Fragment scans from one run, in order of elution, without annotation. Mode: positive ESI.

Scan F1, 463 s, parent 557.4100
557.4131  100
548.8986  31
549.3988  21
133.0868  12
551.3743  10
551.8779  8
227.1651  8
549.8982  7
313.2678  7
177.1118  6
550.4027  4
527.3886  4
299.0648  4
443.2967  4

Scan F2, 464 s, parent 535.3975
535.3989  100
526.8870  45
527.3864  33
529.3669  10
133.0856  10
414.7606  8
529.8625  7
177.1095  6
530.3678  6
333.1868  5
528.8988  5
415.2609  4
527.8911  4
528.3920  3

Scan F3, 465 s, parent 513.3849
513.3868  100
504.8725  55
505.3745  34
507.3470  27
481.3502  20
507.8513  17
505.8780  16
245.1387  10
497.3816  9
155.0982  8
177.0921  8
243.1264  8
231.1253  7
508.3486  7

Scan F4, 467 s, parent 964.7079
427.4104  100
383.3771  96
384.3814  71
947.8488  47
767.7526  43
962.8725  43
411.4112  41
445.3847  41
125.1180  40
351.2906  40
262.2444  38
304.1995  38
473.3711  38
167.1102  37

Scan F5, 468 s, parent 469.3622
460.9248  100
463.4039  59
461.4259  55
463.9049  34
461.9320  21
351.2589  14
133.1079  12
348.7810  12
340.2709  10
452.9080  9
464.3979  8
452.4170  8
124.1016  8
451.4389  8

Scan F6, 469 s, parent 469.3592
460.8477  100
469.3571  59
463.3260  57
461.3447  52
463.8247  32
461.8485  23
348.7169  20
340.2126  19
452.3359  18
133.0879  16
295.7011  14
464.3254  13
467.3667  13
243.1524  11

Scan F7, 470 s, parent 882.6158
882.6188  100
878.6666  21
879.6661  9
861.6472  5
880.6688  4
491.3780  4
99.0438  4
877.6724  4
177.1149  3
163.1116  3
361.3263  3
367.2054  3
117.0914  3
133.0885  3

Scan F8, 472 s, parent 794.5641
794.5690  100
790.6133  11
791.6147  7
773.5871  2
792.6176  2

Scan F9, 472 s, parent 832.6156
133.0868  100
815.6107  98
830.5769  82
829.5750  80
383.3075  78
771.5909  78
829.5154  78
173.1533  76
309.2756  76
174.1627  71
495.3614  71
299.7354  69
830.5028  69
365.1335  62

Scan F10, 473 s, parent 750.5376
750.5410  100
746.5883  9
747.5904  4
729.5604  2
730.5671  2
748.6022  1

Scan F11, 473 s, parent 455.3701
455.3708  100
361.3295  23
125.0951  13
239.2344  12
151.0971  10
143.1096  9
175.0113  9
314.2745  8
313.2692  8
95.0847  8
453.3656  7
143.0814  6
199.1332  6
221.1339  6

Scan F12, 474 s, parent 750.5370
750.5419  100
746.5911  18
747.5903  9
133.0849  3
381.2041  3
729.5630  3
748.5818  3
239.1483  3
269.7178  3
629.4710  3
185.1322  3
385.2301  3
309.2756  3
365.1367  2

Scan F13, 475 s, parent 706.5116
706.5153  100
365.1337  37
366.1376  9
703.5657  8
702.5590  7
704.5650  4
685.5301  3
133.0869  2
670.4674  2
337.1023  2
367.1367  2
309.2791  2
686.5371  1

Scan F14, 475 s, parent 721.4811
721.4819  100
365.1323  19
105.0325  15
719.5266  15
283.2696  8
719.4306  8
381.1140  7
309.2336  7
123.0448  6
155.1050  6
169.0815  6
298.1816  6
376.4214  6
391.2138  6

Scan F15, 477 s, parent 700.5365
337.1021  100
683.5350  86
338.1061  58
542.4343  42
133.0846  30
684.5280  30
540.4601  23
309.1843  21
698.4916  21
163.0742  21
221.1355  19
459.2861  19
377.1884  18
227.1265  17

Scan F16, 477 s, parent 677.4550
365.1350  100
677.4583  90
337.1047  42
675.4844  29
338.1037  21
366.1363  20
639.4482  12
465.3261  9
283.2615  9
135.1216  8
308.7969  7
215.1439  7
97.1007  7
189.0453  7

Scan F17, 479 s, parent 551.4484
551.4506  100
133.0849  74
327.1989  50
177.1124  45
313.3083  33
357.3331  22
221.1405  18
328.2072  12
127.1489  11
269.2797  11
265.1642  10
117.0911  9
463.4002  9
283.1741  8

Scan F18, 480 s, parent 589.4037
589.4089  100
295.1876  12
587.4435  12
572.6218  10
124.0791  10
283.1268  10
327.7561  10
375.2765  10
241.0890  9
586.7423  9
137.1349  9
223.0121  8
358.2884  8
393.3479  8

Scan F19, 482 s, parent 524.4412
507.4226  100
508.4236  35
133.0851  17
283.1707  15
177.1113  14
313.3086  11
284.1772  9
509.4224  9
269.2796  7
463.3952  7
239.1434  7
313.2717  6
134.0882  5
357.3362  5

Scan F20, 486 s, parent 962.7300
962.7359  100
173.1537  9
174.1595  6
945.7052  5
959.7057  5
347.2785  4
617.3250  4
235.1196  4
438.1756  4
483.3757  4
958.6179  4
142.1271  4
208.0961  4
178.9789  3

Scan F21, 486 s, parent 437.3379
437.3412  100
419.3707  10
159.1169  7
420.3740  6
195.1240  6
239.1482  5
227.1194  4
187.1469  4
231.1387  4
435.2837  3
145.1005  3
135.1163  3
175.1140  3
137.0955  3

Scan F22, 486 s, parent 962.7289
962.7339  100
173.1523  11
867.5983  6
617.3344  5
115.1107  5
618.3364  4
959.6452  4
946.7065  4
247.1652  3
961.0056  3
227.1355  3
153.0938  3
960.6016  3
947.7241  3

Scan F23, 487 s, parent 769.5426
769.5484  100
459.3230  24
133.0849  20
337.0999  18
177.1109  15
144.0749  12
437.3400  11
333.1897  9
460.3300  9
767.5500  8
767.5013  8
338.1041  8
155.1002  7
766.5298  7

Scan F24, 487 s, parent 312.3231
312.3249  100
149.0581  11
105.0340  9
310.3039  6
279.1935  4
279.2666  4
155.1101  3
139.9878  3
225.1104  3
115.9628  3
149.0982  3
171.1197  3
199.0254  3
277.2072  3

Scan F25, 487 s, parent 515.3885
515.3870  100
177.0930  10
512.3989  9
215.1263  7
139.1187  6
357.7167  6
139.1492  6
257.0800  6
495.4032  6
119.0617  6
257.1119  6
277.2121  6
371.2359  6
175.0954  5

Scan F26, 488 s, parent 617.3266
617.3296  100
538.4666  11
615.4212  8
497.3815  8
142.9389  7
513.3817  6
265.1027  5
572.4201  5
539.4569  3
571.8943  3
572.9265  3
344.1457  3
133.1024  3
155.1025  3

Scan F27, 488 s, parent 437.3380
437.3388  100
133.0992  11
225.2594  11
419.3773  11
281.1866  9
421.3533  9
252.1449  8
177.1270  7
149.0592  7
185.1337  7
198.1371  7
220.1304  7
283.2340  7
143.0885  7

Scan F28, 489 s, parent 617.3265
617.3278  100
497.3796  10
538.4602  9
537.4249  6
615.4190  5
537.3735  4
581.4425  3
142.9372  3
514.3804  3
299.2902  3
614.5034  3
405.2919  2
499.3743  2
493.3363  2

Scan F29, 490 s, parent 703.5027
703.5067  100
365.1342  31
603.4411  24
604.4471  11
133.0861  7
177.1116  6
221.1351  5
700.6129  5
700.4977  5
164.0755  4
694.9943  4
605.4531  4
366.1437  3
684.4059  3

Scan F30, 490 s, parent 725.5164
725.5201  100
643.5164  25
642.5054  24
133.0847  19
647.4697  16
723.3377  15
722.3606  14
648.4741  14
365.1350  14
707.4725  14
603.4371  13
722.4760  12
309.2842  11
268.1691  11

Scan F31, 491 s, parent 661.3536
661.3558  100
541.4069  16
542.4108  4
239.0827  3
221.0741  3
309.2737  2
581.4601  2
557.3967  2
581.3950  2
582.4849  2
659.4713  2
243.1167  2
269.1742  1
543.4153  1

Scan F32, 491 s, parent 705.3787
705.3812  100
585.4338  25
365.1345  22
586.4374  11
703.5065  11
366.1384  5
695.4958  4
239.0853  4
694.9934  4
283.1100  4
587.4460  3
177.1104  2
274.1799  2
703.4333  2

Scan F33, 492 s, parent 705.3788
705.3827  100
585.4330  19
365.1346  12
586.4334  8
604.4424  3
366.1399  3
239.0854  2
587.4429  2
142.9369  2
405.2946  2
626.5093  2
177.1116  2
605.4492  2
603.4453  1

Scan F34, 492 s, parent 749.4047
749.4097  100
629.4594  22
648.4717  9
630.4620  8
649.4724  4
231.1943  3
647.4713  2
745.5408  2
115.1128  2
173.1542  2
232.1953  2
269.7142  2
747.6475  2
142.9372  2

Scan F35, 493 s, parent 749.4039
749.4081  100
629.4590  32
648.4700  14
630.4630  12
649.4741  10
647.4702  5
173.1534  4
585.4304  3
269.7191  3
650.4749  3
309.2792  2
231.1954  2
298.7371  2
214.1536  2

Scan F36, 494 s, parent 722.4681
642.5136  100
643.5135  46
644.5206  12
647.4662  12
625.4877  9
626.5096  5

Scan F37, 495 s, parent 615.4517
615.4554  100
606.9431  10
133.0856  9
177.1094  4
607.4454  4
124.0813  3
377.2127  3
102.0672  2
525.2842  2
288.1435  2
613.5086  2
421.2442  2
543.3823  2
333.1871  2

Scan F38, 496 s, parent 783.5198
686.5396  100
691.4948  72
687.5452  43
692.5034  6
707.4695  5
688.5451  4

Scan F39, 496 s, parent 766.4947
686.5406  100
687.5428  73
688.5506  27
691.4987  22
629.4499  18
337.0951  16
299.2881  12
727.3950  11
670.5383  10
671.5541  10
199.0336  9
764.6501  9
669.5186  9
764.5034  9

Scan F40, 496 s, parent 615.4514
615.4554  100
133.0848  17
606.9397  16
309.2753  14
607.4439  11
612.4693  7
613.4432  7
177.1165  6
117.0915  6
595.4293  6
609.4170  6
215.1788  5
584.9269  5
315.1491  5

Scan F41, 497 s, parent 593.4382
593.4412  100
584.9290  11
133.0851  8
585.9304  6
585.4359  6
587.9102  5
377.2123  5
587.4062  5
177.1123  4
221.1395  4
117.0893  4
499.3546  3
124.0791  3
591.4532  3

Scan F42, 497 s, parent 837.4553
837.4584  100
717.5096  29
736.5242  24
718.5140  11
735.5252  8
737.5339  7
719.5170  5
738.5250  4
750.4202  3
283.1126  3
757.5568  2
309.2742  2
367.2323  2
278.7217  2

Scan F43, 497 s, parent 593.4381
593.4401  100
133.0862  10
585.4243  10
584.9285  10
591.4161  5
177.1109  4
411.3622  4
587.4025  4
102.0690  4
585.9302  4
591.4892  3
161.1297  3
587.9053  2
590.4518  2

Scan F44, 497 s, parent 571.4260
571.4288  100
562.9139  23
563.4158  13
133.0842  11
563.9252  8
565.3881  6
177.1058  6
102.0691  4
554.3934  3
105.0665  3
393.2377  3
569.3207  3
276.1521  3
423.3546  3

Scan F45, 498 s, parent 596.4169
593.4387  100
596.4217  52
593.9413  31
594.4407  27
584.9303  25
585.4290  19
133.0857  16
188.1274  11
593.5067  11
465.2751  10
594.1097  10
411.3609  9
587.4019  9
77.0830  8

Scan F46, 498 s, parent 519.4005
519.4068  100
510.8874  83
511.3925  77
513.3679  69
511.8917  53
173.1535  52
513.8780  40
514.3715  32
231.1920  26
115.1131  23
117.0904  21
347.2865  17
481.3904  17
429.2733  16

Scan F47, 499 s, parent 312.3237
312.3257  100
105.0335  14
149.0579  14
139.9867  7
293.2110  5
291.2025  4
115.0738  4
271.2416  4
281.2002  4
199.1039  4
141.9848  4
297.1288  4
125.0978  4
159.1171  4

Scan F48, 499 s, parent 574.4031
571.4278  100
571.9299  69
574.4092  55
562.9182  47
563.4194  41
572.4307  34
565.3929  26
133.0824  23
239.1515  23
177.1112  21
563.9208  19
337.0987  18
365.1485  16
143.0767  15

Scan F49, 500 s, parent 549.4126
549.4135  100
541.4020  43
540.9040  33
541.9041  15
133.0833  15
543.3763  13
227.1286  12
341.3012  10
511.3955  9
512.4023  8
543.8812  6
546.4143  5
414.7529  5
530.4097  5

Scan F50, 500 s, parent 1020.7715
1020.7757  100
174.1812  4
497.4080  4
173.1472  4
1018.7396  4
231.1968  3
290.0805  3
193.1181  3
304.0499  3
365.2539  3
232.2002  3
498.0334  3
681.4048  3
1017.5043  3

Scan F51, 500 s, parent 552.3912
549.4139  100
540.8987  87
549.9163  84
552.3936  75
550.4150  50
543.3796  37
541.3992  34
541.9036  28
543.8760  25
133.0838  19
544.3723  18
177.1125  15
417.2381  11
463.2568  10

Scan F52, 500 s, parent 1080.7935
1080.7922  100
543.3016  10
195.1402  9
133.0883  9
257.1310  9
105.0665  8
191.1065  8
265.1596  8
435.2253  8
1063.7961  8
166.0909  8
377.3053  8
537.4277  8
697.2729  8

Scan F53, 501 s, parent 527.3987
527.4013  100
518.8867  46
519.3920  29
521.3654  12
521.8704  11
519.8932  8
392.7505  8
133.0846  7
525.3643  7
209.1183  6
511.3990  6
227.1301  4
168.1057  4
133.1069  4

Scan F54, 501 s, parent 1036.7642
1036.7703  100
133.0863  9
165.0905  7
1033.7314  7
93.0704  6
1020.7224  5
205.1296  5
200.0981  5
225.1012  5
647.4360  5
298.2674  5
384.1793  5
171.1143  5
394.1133  5

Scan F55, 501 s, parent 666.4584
666.4593  100
599.4157  43
663.4733  35
600.4263  28
664.4871  27
663.5408  26
415.2769  24
351.1703  24
97.1006  23
664.5707  22
211.0979  19
231.2032  19
355.1868  19
529.8085  19

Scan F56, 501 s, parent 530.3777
518.8900  100
527.4008  91
519.3878  91
530.3809  79
528.4062  58
527.9031  56
521.3628  55
519.8909  38
133.0845  30
521.8708  22
471.3262  21
493.3855  21
520.3987  18
522.3711  17

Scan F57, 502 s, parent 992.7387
992.7441  100
976.7441  5
133.0838  5
989.7148  4
990.7317  3
975.7490  3
179.1011  3
175.1297  3
309.2831  3
178.1127  3
181.1208  3
205.1410  3
281.1500  3
988.2581  3

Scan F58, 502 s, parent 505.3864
505.3873  100
496.8737  82
497.3794  36
499.3535  26
133.0834  13
497.8777  11
362.2185  10
373.2048  10
499.8562  10
243.1508  9
502.3479  9
500.3518  9
320.6791  8
177.1128  8

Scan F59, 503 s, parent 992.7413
992.7416  100
365.1386  12
519.3313  9
109.1008  7
413.2538  7
276.2083  7
190.0772  7
223.1191  7
389.2738  6
103.0224  6
133.0815  6
157.0997  6
292.1973  6
375.2498  6

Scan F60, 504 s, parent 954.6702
954.6757  100
950.7227  11
133.0978  10
951.7227  9
301.1862  7
377.2435  6
211.1702  6
209.1210  6
952.7494  6
147.1141  6
106.0388  5
147.0442  5
415.2202  5
949.7119  5

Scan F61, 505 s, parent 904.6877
904.6925  100
887.6616  6
133.0844  5
901.6407  4
901.6986  3
530.3121  3
177.1173  3
901.5729  3
89.0581  2
205.1353  2
339.2433  2
353.2037  2
365.1388  2
638.3775  2

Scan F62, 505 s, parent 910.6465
910.6516  100
906.6932  12
907.6937  9
908.6276  8
639.3474  4
107.0854  4
223.2468  4
908.5110  4
391.2571  4
799.5968  4
237.1448  4
325.2057  4
162.1356  4
119.0834  4

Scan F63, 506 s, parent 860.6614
860.6669  100
843.6320  7
133.0843  4
858.5895  4
844.6396  4
145.0992  3
857.5552  3
309.1883  3
111.0741  2
126.8583  2
361.1959  2
227.1324  2
341.3403  2
845.7707  2

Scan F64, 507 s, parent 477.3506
477.3534  100
475.3394  6
205.1951  6
273.2590  6
269.2283  6
155.1100  5
285.0639  5
337.0900  5
424.3732  5
187.1448  5
377.3323  5
190.0937  5
275.2245  5
344.2934  5

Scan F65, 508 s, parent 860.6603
860.6676  100
843.6266  9
288.9946  7
237.1510  7
496.3666  7
413.2578  6
195.1013  6
831.9741  6
858.6702  6
289.1433  6
385.3572  6
397.3367  6
401.1662  6
717.5247  6

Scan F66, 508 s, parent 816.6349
816.6401  100
133.0848  5
799.6127  4
800.6112  4
177.1115  4
385.3664  4
477.3488  3
341.3384  2
430.2418  2
654.6019  2
221.1457  2
429.2323  2
194.1250  2
693.4835  2

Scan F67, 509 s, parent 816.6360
816.6381  100
477.3540  11
799.6217  10
800.6091  8
227.1912  4
385.3634  4
265.1647  4
478.3506  4
374.2493  4
397.2378  3
813.5244  3
132.0563  3
313.2885  3
133.0853  3

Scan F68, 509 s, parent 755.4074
365.1352  100
366.1375  47
751.5759  17
119.0857  11
243.1738  9
752.0600  9
115.1106  8
752.6080  8
141.0742  8
185.1377  8
367.1435  7
211.1356  7
348.7011  7
473.2507  7

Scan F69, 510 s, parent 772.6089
772.6156  100
755.5870  8
756.5929  5
133.0854  5
177.1121  3
221.1393  3
341.3374  3
353.2180  2
309.1946  2
503.3007  2
397.2411  2
757.6013  2
425.3773  2
610.4970  2

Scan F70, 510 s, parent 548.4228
548.4250  100
539.9096  96
540.4132  49
542.3883  33
277.2157  29
173.1526  27
115.1109  26
269.7185  24
295.2248  23
541.4216  19
542.8906  19
298.7382  17
543.3956  16
540.9118  16

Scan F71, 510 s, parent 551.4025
551.4036  100
540.4122  85
548.4271  78
295.2259  69
548.9276  69
542.3881  60
540.9180  58
539.9108  50
277.2136  49
549.4283  40
328.2619  25
542.8873  24
173.1528  20
231.2004  19

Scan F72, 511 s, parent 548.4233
548.4254  100
539.9113  95
540.4128  50
173.1522  37
542.8884  23
540.9138  16
117.0928  15
542.3871  13
295.2258  12
541.4169  11
272.1984  11
231.1958  10
298.7395  9
269.7171  8

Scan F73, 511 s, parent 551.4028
551.4061  100
548.9271  52
540.4149  39
295.2236  36
549.4259  33
542.3871  32
539.9113  30
173.1533  27
548.4256  25
540.9103  23
542.8882  20
115.1098  19
277.2156  15
549.3746  14

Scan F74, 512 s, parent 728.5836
728.5858  100
711.5599  17
227.1315  10
453.2446  7
337.0980  7
483.3684  6
725.5856  6
712.5653  6
521.3820  4
341.3430  4
691.4713  4
117.0663  4
709.4947  4
177.1111  4

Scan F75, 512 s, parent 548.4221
539.9133  100
548.4286  89
540.4158  54
173.1534  26
540.9133  24
542.8936  21
542.3894  16
115.1103  15
117.0905  12
214.1552  12
269.7177  8
231.1938  8
505.3300  7
543.3902  6

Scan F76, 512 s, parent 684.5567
684.5602  100
667.5372  30
668.5385  13
681.5638  7
669.5407  5
177.1176  4
133.0871  4
623.5043  4
209.1211  3
386.3789  3
442.3467  3
341.3530  3
366.1398  3
179.0319  3

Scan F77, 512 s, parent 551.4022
551.4041  100
548.9296  77
548.4264  63
540.4171  55
542.3913  45
539.9138  39
542.8967  36
173.1527  36
549.4316  33
540.9211  21
115.1107  20
174.1564  18
231.1953  16
243.1741  14

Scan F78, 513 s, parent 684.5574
684.5605  100
667.5322  25
668.5376  11
669.5366  8
681.5731  4
415.2509  3
221.1402  3
265.1616  3
385.3638  3
177.1101  3
245.1362  3
682.5610  3
341.3383  2
227.1223  2

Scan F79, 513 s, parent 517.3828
517.3848  100
261.1477  21
177.0907  15
515.3657  14
105.0306  13
240.1700  13
143.0670  8
107.0854  8
153.1699  8
189.1682  8
460.8422  8
161.0842  8
481.3665  7
231.1669  7

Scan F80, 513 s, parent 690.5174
690.5176  100
687.4386  12
227.1251  10
687.5085  10
688.4391  9
612.4964  9
688.4990  9
119.0894  8
422.3522  8
309.2756  8
121.1031  7
365.1396  7
384.2066  7
420.3729  7

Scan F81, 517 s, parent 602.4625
602.4658  100
599.4372  40
586.4587  29
365.1284  23
95.0855  20
565.4468  19
133.1001  18
593.2572  18
122.1009  17
243.1557  17
294.7039  17
363.1104  17
377.2166  17
171.0598  16

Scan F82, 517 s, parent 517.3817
517.3841  100
105.0319  18
515.3326  13
177.0903  12
261.1410  12
133.0841  12
223.1689  9
481.3817  8
195.1347  7
356.3457  7
466.8412  7
181.1182  7
241.1694  7
471.3495  7

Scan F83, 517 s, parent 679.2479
365.1350  100
337.1025  41
283.2619  27
676.6059  26
366.1408  19
284.2626  16
677.6083  9
338.1068  9
677.4655  7
367.1367  6
409.2744  6
313.2709  5
214.1099  5
239.0284  5

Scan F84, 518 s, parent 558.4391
558.4434  100
556.4617  30
493.3861  18
147.1093  17
163.1473  16
403.2355  15
151.1100  15
143.0029  14
177.0873  14
188.1279  14
439.4370  14
540.4554  14
554.7753  14
271.2317  14

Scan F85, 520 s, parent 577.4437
577.4462  100
568.9343  48
569.4411  26
569.9323  16
173.1523  16
299.2366  12
115.1111  11
327.7586  11
231.1857  11
117.0894  10
571.4055  10
337.1044  9
291.2198  8
201.1288  7

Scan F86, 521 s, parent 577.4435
577.4482  100
568.9330  59
569.4335  53
173.1530  16
175.1324  15
569.9353  13
231.1953  12
571.4080  11
269.7171  11
117.0918  9
233.1738  9
570.4397  8
572.4247  8
214.1515  6

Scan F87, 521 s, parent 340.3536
340.3555  100
163.0736  26
338.1034  12
105.0336  8
165.0957  3
113.1306  2
145.1027  2
176.9260  2

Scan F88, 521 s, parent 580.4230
580.4260  100
577.9505  72
577.4473  51
569.4386  38
578.4510  34
173.1533  30
568.9307  22
571.4110  22
571.9110  17
117.0895  17
233.1734  12
560.5007  9
269.7217  8
231.1924  8

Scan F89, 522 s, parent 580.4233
580.4255  100
577.9468  89
577.4466  56
578.4484  46
569.4344  36
568.9328  26
173.1534  22
569.9387  17
117.0911  15
115.1098  14
571.4102  14
572.4197  14
231.1938  12
571.9108  11

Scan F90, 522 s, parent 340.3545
340.3564  100
163.0750  63
338.1049  36
105.0326  22
165.1008  6
135.0546  6
267.0212  6
203.1328  5
106.0347  5
264.1602  5
321.8979  5
164.0806  5
257.2363  5
265.1758  5

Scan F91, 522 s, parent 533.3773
533.3788  100
495.3962  12
284.2934  12
184.1165  10
98.0650  9
221.2315  9
291.1991  9
365.1373  9
242.1554  8
295.2401  8
183.1143  8
223.1429  8
264.2346  8
298.2740  8

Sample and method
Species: Homo sapiens
Instrument: maXis
Study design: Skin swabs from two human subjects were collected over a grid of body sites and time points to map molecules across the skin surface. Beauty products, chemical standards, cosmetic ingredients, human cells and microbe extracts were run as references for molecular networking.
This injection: material: skin swab
Project: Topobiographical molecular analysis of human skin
